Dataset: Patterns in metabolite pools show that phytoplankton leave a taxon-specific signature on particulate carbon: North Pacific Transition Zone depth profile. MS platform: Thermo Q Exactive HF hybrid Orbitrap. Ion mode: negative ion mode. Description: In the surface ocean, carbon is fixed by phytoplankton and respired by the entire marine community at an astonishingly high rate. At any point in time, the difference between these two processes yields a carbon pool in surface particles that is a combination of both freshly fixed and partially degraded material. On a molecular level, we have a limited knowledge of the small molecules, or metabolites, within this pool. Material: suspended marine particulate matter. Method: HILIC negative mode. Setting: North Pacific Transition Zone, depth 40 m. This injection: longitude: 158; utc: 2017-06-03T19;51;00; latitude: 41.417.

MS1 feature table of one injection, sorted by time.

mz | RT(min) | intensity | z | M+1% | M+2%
143.915 | 16.29 | 1.2e5 | - | - | -
110.035 | 16.29 | 1.1e5 | - | - | -
227.556 | 16.31 | 2.1e5 | - | - | -
148.051 | 16.34 | 2.8e5 | - | - | -
130.040 | 16.34 | 2.4e5 | - | - | -
92.024 | 16.34 | 2.3e5 | - | - | -
105.045 | 16.34 | 2.0e5 | - | - | -
124.051 | 16.34 | 1.9e5 | - | - | -
120.056 | 16.34 | 1.8e5 | - | - | -
163.062 | 16.34 | 1.8e5 | - | - | -
171.067 | 16.34 | 1.7e5 | - | - | -
133.051 | 16.34 | 1.5e5 | - | - | -
95.024 | 16.34 | 1.4e5 | - | - | -
150.067 | 16.34 | 1.4e5 | - | - | -
123.055 | 16.34 | 1.3e5 | - | - | -
136.051 | 16.34 | 1.3e5 | - | - | -
134.035 | 16.34 | 1.2e5 | - | - | -
122.035 | 16.34 | 1.1e5 | - | - | -
132.056 | 16.35 | 4.8e5 | - | - | -
145.051 | 16.35 | 3.9e5 | - | - | -
82.029 | 16.35 | 2.3e5 | - | - | -
64.000 | 16.35 | 1.7e5 | - | - | -
111.019 | 16.35 | 1.1e5 | - | - | -
283.265 | 16.37 | 3.2e5 | - | - | -
226.054 | 16.37 | 1.1e5 | - | - | -
276.843 | 16.38 | 1.7e5 | - | - | -
113.023 | 16.40 | 7.5e4 | - | - | -
138.019 | 16.42 | 1.1e5 | - | - | -
412.845 | 16.43 | 1.7e5 | - | - | -
157.015 | 16.43 | 1.2e5 | - | - | -
81.045 | 16.45 | 1.0e5 | - | - | -
99.925 | 16.45 | 1.0e5 | - | - | -
259.840 | 16.46 | 3.2e5 | - | - | -
117.018 | 16.46 | 1.3e5 | - | - | -
88.003 | 16.48 | 1.3e5 | - | - | -
61.009 | 16.49 | 2.0e5 | - | - | -
60.974 | 16.49 | 2.0e5 | - | - | -
116.906 | 16.49 | 1.2e5 | - | - | -
99.969 | 16.51 | 1.1e5 | - | - | -
61.004 | 16.53 | 1.9e5 | - | - | -
118.903 | 16.53 | 1.2e5 | - | - | -
406.016 | 16.54 | 1.7e5 | - | - | -
199.170 | 16.56 | 1.0e5 | - | - | -
227.560 | 16.57 | 2.3e5 | - | - | -
314.878 | 16.59 | 4.4e5 | - | - | -
61.027 | 16.59 | 3.5e5 | - | - | -
450.792 | 16.59 | 1.8e5 | - | - | -
124.051 | 16.60 | 1.5e5 | - | - | -
74.024 | 16.60 | 1.3e5 | - | - | -
85.028 | 16.60 | 1.1e5 | - | - | -
434.827 | 16.63 | 2.2e5 | - | - | -
136.891 | 16.63 | 2.1e5 | - | - | -
61.010 | 16.63 | 1.8e5 | - | - | -
117.928 | 16.63 | 1.3e5 | - | - | -
121.040 | 16.63 | 7.8e4 | - | - | -
145.051 | 16.65 | 4.7e5 | - | - | -
91.029 | 16.65 | 4.1e5 | - | - | -
68.013 | 16.65 | 3.2e5 | - | - | -
163.062 | 16.65 | 2.7e5 | - | - | -
148.051 | 16.65 | 2.7e5 | - | - | -
82.029 | 16.65 | 2.7e5 | - | - | -
107.024 | 16.65 | 2.5e5 | - | - | -
159.067 | 16.65 | 2.1e5 | - | - | -
134.035 | 16.65 | 2.0e5 | - | - | -
157.051 | 16.65 | 1.8e5 | - | - | -
131.036 | 16.65 | 1.8e5 | - | - | -
81.045 | 16.65 | 1.8e5 | - | - | -
186.078 | 16.65 | 1.4e5 | - | - | -
125.035 | 16.65 | 1.4e5 | - | - | -
91.039 | 16.67 | 1.2e5 | - | - | -
133.013 | 16.68 | 1.3e5 | - | - | -
61.998 | 16.70 | 2.3e5 | - | - | -
64.000 | 16.70 | 1.7e5 | - | - | -
118.040 | 16.70 | 1.6e5 | - | - | -
143.071 | 16.71 | 1.2e5 | - | - | -
158.008 | 16.73 | 8.1e4 | - | - | -
92.024 | 16.74 | 2.3e5 | - | - | -
136.051 | 16.74 | 2.2e5 | - | - | -
130.040 | 16.74 | 1.4e5 | - | - | -
105.045 | 16.74 | 1.3e5 | - | - | -
110.035 | 16.74 | 1.3e5 | - | - | -
99.925 | 16.74 | 1.3e5 | - | - | -
162.067 | 16.74 | 8.4e4 | - | - | -
120.056 | 16.79 | 1.9e5 | - | - | -
150.067 | 16.79 | 1.7e5 | - | - | -
61.004 | 16.84 | 2.4e5 | - | - | -
456.810 | 16.84 | 2.2e5 | - | - | -
123.055 | 16.84 | 1.2e5 | - | - | -
97.963 | 16.85 | 9.3e4 | - | - | -
60.957 | 16.92 | 2.8e5 | - | - | -
254.857 | 16.95 | 1.9e5 | - | - | -
227.560 | 16.95 | 1.6e5 | - | - | -
406.016 | 16.95 | 1.5e5 | - | - | -
68.013 | 16.96 | 1.5e5 | - | - | -
86.024 | 16.96 | 1.4e5 | - | - | -
132.867 | 16.99 | 3.1e5 | - | - | -
223.798 | 16.99 | 2.0e5 | - | - | -
348.870 | 17.01 | 3.4e5 | - | - | -
61.036 | 17.04 | 3.5e5 | - | - | -
118.040 | 17.04 | 2.2e5 | - | - | -
92.024 | 17.04 | 2.0e5 | - | - | -
134.035 | 17.04 | 1.9e5 | - | - | -
124.051 | 17.04 | 1.5e5 | - | - | -
162.893 | 17.04 | 1.4e5 | - | - | -
336.860 | 17.06 | 4.4e5 | - | - | -
218.905 | 17.06 | 1.9e5 | - | - | -
74.024 | 17.06 | 1.6e5 | - | - | -
60.974 | 17.07 | 2.3e5 | - | - | -
61.009 | 17.07 | 1.9e5 | - | - | -
143.071 | 17.07 | 1.2e5 | - | - | -
61.027 | 17.09 | 3.1e5 | - | - | -
133.013 | 17.10 | 1.1e5 | - | - | -
107.933 | 17.10 | 1.0e5 | - | - | -
116.934 | 17.12 | 4.3e5 | - | - | -
61.027 | 17.12 | 3.5e5 | - | - | -
60.975 | 17.12 | 2.2e5 | - | - | -
213.073 | 17.12 | 1.2e5 | - | - | -
138.019 | 17.12 | 1.1e5 | - | - | -
216.830 | 17.13 | 2.2e5 | - | - | -
88.987 | 17.15 | 4.3e5 | - | - | -
139.006 | 17.15 | 2.7e5 | - | - | -
221.801 | 17.15 | 1.7e5 | - | - | -
227.560 | 17.17 | 1.6e5 | - | - | -
61.007 | 17.17 | 1.4e5 | - | - | -
143.071 | 17.20 | 1.4e5 | - | - | -
134.864 | 17.20 | 1.3e5 | - | - | -
60.957 | 17.21 | 3.4e5 | - | - | -
91.029 | 17.23 | 3.9e5 | - | - | -
95.024 | 17.23 | 2.2e5 | - | - | -
150.067 | 17.23 | 2.2e5 | - | - | -
133.051 | 17.23 | 2.1e5 | - | - | -
123.056 | 17.23 | 2.1e5 | - | - | -
131.036 | 17.23 | 2.0e5 | - | - | -
61.004 | 17.23 | 1.8e5 | - | - | -
186.078 | 17.23 | 1.6e5 | - | - | -
227.555 | 17.26 | 2.1e5 | - | - | -
61.009 | 17.26 | 1.6e5 | - | - | -
209.030 | 17.26 | 1.3e5 | - | - | -
158.934 | 17.26 | 1.1e5 | - | - | -
126.935 | 17.27 | 1.7e5 | - | - | -
91.039 | 17.27 | 1.0e5 | - | - | -
61.998 | 17.29 | 2.1e5 | - | - | -
111.019 | 17.32 | 8.7e4 | - | - | -
406.016 | 17.34 | 8.8e4 | - | - | -
148.051 | 17.35 | 3.2e5 | - | - | -
171.067 | 17.35 | 1.9e5 | - | - | -
79.956 | 17.35 | 1.7e5 | - | - | -
118.903 | 17.35 | 1.4e5 | - | - | -
176.917 | 17.35 | 1.2e5 | - | - | -
81.045 | 17.37 | 1.6e5 | - | - | -
128.035 | 17.37 | 1.3e5 | - | - | -
138.019 | 17.37 | 1.1e5 | - | - | -
137.940 | 17.38 | 2.5e5 | - | - | -
157.015 | 17.38 | 1.2e5 | - | - | -
114.019 | 17.38 | 9.8e4 | - | - | -
124.051 | 17.40 | 1.3e5 | - | - | -
116.906 | 17.40 | 1.1e5 | - | - | -
130.040 | 17.43 | 1.7e5 | - | - | -
227.558 | 17.45 | 2.1e5 | - | - | -
199.170 | 17.45 | 9.8e4 | - | - | -
192.910 | 17.48 | 1.2e5 | - | - | -
88.003 | 17.48 | 1.2e5 | - | - | -
74.024 | 17.49 | 1.1e5 | - | - | -
107.933 | 17.51 | 8.1e4 | - | - | -
86.024 | 17.52 | 1.8e5 | - | - | -
358.842 | 17.52 | 1.1e5 | - | - | -
92.024 | 17.54 | 4.6e5 | - | - | -
91.029 | 17.54 | 4.4e5 | - | - | -
145.051 | 17.54 | 4.3e5 | - | - | -
136.051 | 17.54 | 3.6e5 | - | - | -
131.036 | 17.54 | 3.0e5 | - | - | -
122.035 | 17.54 | 2.8e5 | - | - | -
82.029 | 17.54 | 2.6e5 | - | - | -
134.035 | 17.54 | 2.5e5 | - | - | -
163.062 | 17.54 | 2.5e5 | - | - | -
108.019 | 17.54 | 2.4e5 | - | - | -
82.040 | 17.54 | 2.3e5 | - | - | -
107.024 | 17.54 | 2.2e5 | - | - | -
95.024 | 17.54 | 2.2e5 | - | - | -
98.024 | 17.54 | 1.8e5 | - | - | -
110.035 | 17.54 | 1.6e5 | - | - | -
159.067 | 17.54 | 1.6e5 | - | - | -
125.035 | 17.54 | 1.6e5 | - | - | -
111.056 | 17.54 | 1.4e5 | - | - | -
99.019 | 17.54 | 1.3e5 | - | - | -
157.051 | 17.55 | 2.1e5 | - | - | -
121.051 | 17.55 | 1.9e5 | - | - | -
105.045 | 17.55 | 1.9e5 | - | - | -
124.051 | 17.55 | 1.8e5 | - | - | -
308.049 | 17.55 | 1.7e5 | - | - | -
189.078 | 17.55 | 1.7e5 | - | - | -
254.857 | 17.55 | 1.6e5 | - | - | -
133.013 | 17.55 | 1.2e5 | - | - | -
93.008 | 17.55 | 1.1e5 | - | - | -
61.027 | 17.57 | 3.1e5 | - | - | -
118.040 | 17.59 | 2.1e5 | - | - | -
171.067 | 17.59 | 2.0e5 | - | - | -
72.992 | 17.59 | 1.0e5 | - | - | -
111.019 | 17.60 | 1.5e5 | - | - | -
117.018 | 17.62 | 1.1e5 | - | - | -
157.015 | 17.62 | 8.7e4 | - | - | -
259.840 | 17.63 | 3.3e5 | - | - | -
158.934 | 17.63 | 1.7e5 | - | - | -
61.002 | 17.65 | 4.9e5 | - | - | -
117.928 | 17.66 | 2.6e5 | - | - | -
135.894 | 17.66 | 1.3e5 | - | - | -
136.891 | 17.68 | 3.6e5 | - | - | -
118.903 | 17.68 | 1.0e5 | - | - | -
257.078 | 17.69 | 1.4e5 | - | - | -
61.017 | 17.71 | 3.5e5 | - | - | -
214.082 | 17.71 | 7.6e4 | - | - | -
143.915 | 17.72 | 3.9e5 | - | - | -
61.027 | 17.72 | 3.6e5 | - | - | -
98.973 | 17.72 | 2.4e5 | - | - | -
179.882 | 17.72 | 1.9e5 | - | - | -
101.035 | 17.72 | 1.8e5 | - | - | -
60.957 | 17.74 | 2.9e5 | - | - | -
227.559 | 17.74 | 1.9e5 | - | - | -
613.131 | 17.74 | 1.8e5 | - | - | -
171.139 | 17.74 | 1.6e5 | - | - | -
116.906 | 17.76 | 1.2e5 | - | - | -
74.024 | 17.76 | 1.2e5 | - | - | -
61.008 | 17.77 | 1.9e5 | - | - | -
100.039 | 17.77 | 1.1e5 | - | - | -
131.082 | 17.79 | 4.5e5 | - | - | -
165.019 | 17.79 | 2.4e5 | - | - | -
149.009 | 17.80 | 2.5e5 | - | - | -
88.003 | 17.80 | 1.2e5 | - | - | -
293.054 | 17.82 | 1.9e5 | - | - | -
488.989 | 17.85 | 1.4e5 | - | - | -
103.998 | 17.85 | 1.1e5 | - | - | -
195.086 | 17.86 | 1.4e5 | - | - | -
199.170 | 17.86 | 1.2e5 | - | - | -
116.934 | 17.88 | 4.8e5 | - | - | -
91.029 | 17.88 | 4.5e5 | - | - | -
134.035 | 17.88 | 2.5e5 | - | - | -
105.045 | 17.88 | 2.5e5 | - | - | -
122.035 | 17.88 | 2.5e5 | - | - | -
131.036 | 17.88 | 2.5e5 | - | - | -
107.024 | 17.88 | 2.4e5 | - | - | -
123.055 | 17.88 | 2.3e5 | - | - | -
130.040 | 17.88 | 2.3e5 | - | - | -
121.051 | 17.88 | 2.2e5 | - | - | -
120.056 | 17.88 | 2.0e5 | - | - | -
124.051 | 17.88 | 1.6e5 | - | - | -
97.040 | 17.88 | 1.6e5 | - | - | -
369.040 | 17.89 | 2.5e5 | - | - | -
82.029 | 17.92 | 3.5e5 | - | - | -
64.000 | 17.92 | 1.2e5 | - | - | -
114.019 | 17.92 | 9.9e4 | - | - | -
191.020 | 17.94 | 4.4e5 | - | - | -
108.019 | 17.94 | 1.4e5 | - | - | -
60.974 | 17.97 | 1.9e5 | - | - | -
209.030 | 17.99 | 1.7e5 | - | - | -
110.035 | 18.00 | 1.7e5 | - | - | -
61.027 | 18.02 | 3.4e5 | - | - | -
112.936 | 18.02 | 1.9e5 | - | - | -
174.937 | 18.06 | 1.3e5 | - | - | -
165.019 | 18.10 | 9.7e4 | - | - | -
74.024 | 18.11 | 1.1e5 | - | - | -
60.974 | 18.16 | 1.9e5 | - | - | -
456.810 | 18.17 | 1.3e5 | - | - | -
147.067 | 18.17 | 1.2e5 | - | - | -
227.556 | 18.19 | 2.3e5 | - | - | -
92.024 | 18.20 | 3.5e5 | - | - | -
82.029 | 18.20 | 3.3e5 | - | - | -
60.974 | 18.20 | 1.9e5 | - | - | -
95.024 | 18.20 | 1.9e5 | - | - | -
60.979 | 18.20 | 1.6e5 | - | - | -
121.040 | 18.20 | 1.5e5 | - | - | -
199.170 | 18.20 | 1.0e5 | - | - | -
91.039 | 18.20 | 1.0e5 | - | - | -
186.078 | 18.20 | 9.1e4 | - | - | -
157.015 | 18.22 | 1.5e5 | - | - | -
221.801 | 18.22 | 1.4e5 | - | - | -
374.807 | 18.25 | 1.6e5 | - | - | -
150.067 | 18.27 | 1.9e5 | - | - | -
159.067 | 18.27 | 1.8e5 | - | - | -
61.037 | 18.27 | 1.4e5 | - | - | -
196.885 | 18.27 | 1.1e5 | - | - | -
114.019 | 18.27 | 1.0e5 | - | - | -
68.013 | 18.28 | 4.8e5 | - | - | -
91.029 | 18.28 | 4.5e5 | - | - | -
145.051 | 18.28 | 3.7e5 | - | - | -
136.051 | 18.28 | 3.7e5 | - | - | -
101.023 | 18.28 | 3.6e5 | - | - | -
107.024 | 18.28 | 2.9e5 | - | - | -
122.035 | 18.28 | 2.6e5 | - | - | -
120.056 | 18.28 | 2.6e5 | - | - | -
131.035 | 18.28 | 2.3e5 | - | - | -
123.055 | 18.28 | 2.1e5 | - | - | -
105.045 | 18.28 | 2.1e5 | - | - | -
130.040 | 18.28 | 2.0e5 | - | - | -
133.051 | 18.28 | 1.9e5 | - | - | -
110.035 | 18.28 | 1.8e5 | - | - | -
137.035 | 18.28 | 1.7e5 | - | - | -
138.066 | 18.28 | 1.7e5 | - | - | -
175.062 | 18.28 | 1.7e5 | - | - | -
82.040 | 18.28 | 1.7e5 | - | - | -
97.040 | 18.28 | 1.5e5 | - | - | -
128.034 | 18.28 | 1.2e5 | - | - | -
157.051 | 18.30 | 1.3e5 | - | - | -
227.560 | 18.31 | 1.3e5 | - | - | -
232.875 | 18.33 | 1.9e5 | - | - | -
61.027 | 18.34 | 3.4e5 | - | - | -
456.809 | 18.36 | 1.6e5 | - | - | -
218.905 | 18.37 | 1.5e5 | - | - | -
336.860 | 18.39 | 3.4e5 | - | - | -
330.843 | 18.41 | 2.7e5 | - | - | -
171.139 | 18.41 | 1.9e5 | - | - | -
61.010 | 18.42 | 2.1e5 | - | - | -
117.018 | 18.42 | 1.2e5 | - | - | -
223.798 | 18.44 | 1.7e5 | - | - | -
116.906 | 18.47 | 1.5e5 | - | - | -
113.023 | 18.47 | 8.6e4 | - | - | -
174.937 | 18.48 | 1.4e5 | - | - | -
60.979 | 18.50 | 1.6e5 | - | - | -
199.170 | 18.50 | 1.0e5 | - | - | -
128.034 | 18.50 | 9.6e4 | - | - | -
116.934 | 18.52 | 4.0e5 | - | - | -
99.925 | 18.52 | 8.9e4 | - | - | -
85.028 | 18.53 | 1.1e5 | - | - | -
165.040 | 18.55 | 2.2e5 | - | - | -
129.091 | 18.55 | 1.7e5 | - | - | -
374.806 | 18.56 | 9.9e4 | - | - | -
61.027 | 18.58 | 3.2e5 | - | - | -
165.019 | 18.58 | 1.0e5 | - | - | -
196.976 | 18.61 | 4.5e5 | - | - | -
61.018 | 18.61 | 3.3e5 | - | - | -
352.825 | 18.61 | 1.8e5 | - | - | -
61.003 | 18.62 | 3.4e5 | - | - | -
60.974 | 18.62 | 1.8e5 | - | - | -
120.056 | 18.66 | 3.9e5 | - | - | -
61.036 | 18.66 | 3.4e5 | - | - | -
171.067 | 18.66 | 3.2e5 | - | - | -
163.062 | 18.66 | 3.1e5 | - | - | -
130.040 | 18.66 | 2.8e5 | - | - | -
175.062 | 18.66 | 2.5e5 | - | - | -
121.051 | 18.66 | 2.5e5 | - | - | -
314.878 | 18.66 | 2.3e5 | - | - | -
189.078 | 18.66 | 2.1e5 | - | - | -
159.067 | 18.66 | 2.1e5 | - | - | -
124.051 | 18.66 | 2.1e5 | - | - | -
186.078 | 18.66 | 1.8e5 | - | - | -
74.024 | 18.66 | 1.7e5 | - | - | -
121.040 | 18.66 | 1.6e5 | - | - | -
101.035 | 18.66 | 1.5e5 | - | - | -
97.040 | 18.66 | 1.3e5 | - | - | -
138.067 | 18.66 | 1.2e5 | - | - | -
68.013 | 18.67 | 3.9e5 | - | - | -
122.035 | 18.67 | 3.7e5 | - | - | -
136.051 | 18.67 | 3.4e5 | - | - | -
134.035 | 18.67 | 2.9e5 | - | - | -
131.036 | 18.67 | 2.9e5 | - | - | -
150.067 | 18.67 | 2.7e5 | - | - | -
107.024 | 18.67 | 2.7e5 | - | - | -
110.035 | 18.67 | 2.3e5 | - | - | -
82.040 | 18.67 | 2.1e5 | - | - | -
157.051 | 18.67 | 1.9e5 | - | - | -
93.008 | 18.67 | 1.9e5 | - | - | -
226.054 | 18.67 | 9.6e4 | - | - | -
99.019 | 18.67 | 9.3e4 | - | - | -
346.873 | 18.69 | 3.8e5 | - | - | -
308.049 | 18.69 | 1.6e5 | - | - | -
221.801 | 18.69 | 1.3e5 | - | - | -
196.931 | 18.69 | 9.6e4 | - | - | -
86.024 | 18.70 | 2.1e5 | - | - | -
91.039 | 18.70 | 1.0e5 | - | - | -
254.857 | 18.72 | 2.2e5 | - | - | -
294.850 | 18.73 | 1.0e5 | - | - | -
61.027 | 18.75 | 3.4e5 | - | - | -
61.005 | 18.77 | 1.8e5 | - | - | -
88.003 | 18.80 | 1.4e5 | - | - | -
61.004 | 18.83 | 2.1e5 | - | - | -
118.903 | 18.83 | 1.0e5 | - | - | -
60.957 | 18.84 | 3.5e5 | - | - | -
81.045 | 18.84 | 2.2e5 | - | - | -
134.864 | 18.84 | 1.9e5 | - | - | -
97.040 | 18.86 | 1.7e5 | - | - | -
137.035 | 18.86 | 1.5e5 | - | - | -
111.019 | 18.86 | 1.4e5 | - | - | -
227.552 | 18.86 | 1.3e5 | - | - | -
147.067 | 18.86 | 1.0e5 | - | - | -
117.018 | 18.89 | 1.0e5 | - | - | -
91.039 | 18.89 | 9.8e4 | - | - | -
116.906 | 18.91 | 1.3e5 | - | - | -
226.054 | 18.91 | 1.2e5 | - | - | -
472.774 | 18.94 | 1.1e5 | - | - | -
148.051 | 18.95 | 4.4e5 | - | - | -
120.056 | 18.95 | 4.3e5 | - | - | -
134.035 | 18.95 | 3.8e5 | - | - | -
124.051 | 18.95 | 2.5e5 | - | - | -
133.051 | 18.95 | 2.4e5 | - | - | -
108.019 | 18.95 | 2.3e5 | - | - | -
157.015 | 18.95 | 1.1e5 | - | - | -
173.104 | 18.95 | 1.1e5 | - | - | -
61.027 | 18.97 | 3.6e5 | - | - | -
125.035 | 18.97 | 1.8e5 | - | - | -
157.051 | 18.98 | 2.4e5 | - | - | -
213.073 | 18.98 | 1.1e5 | - | - | -
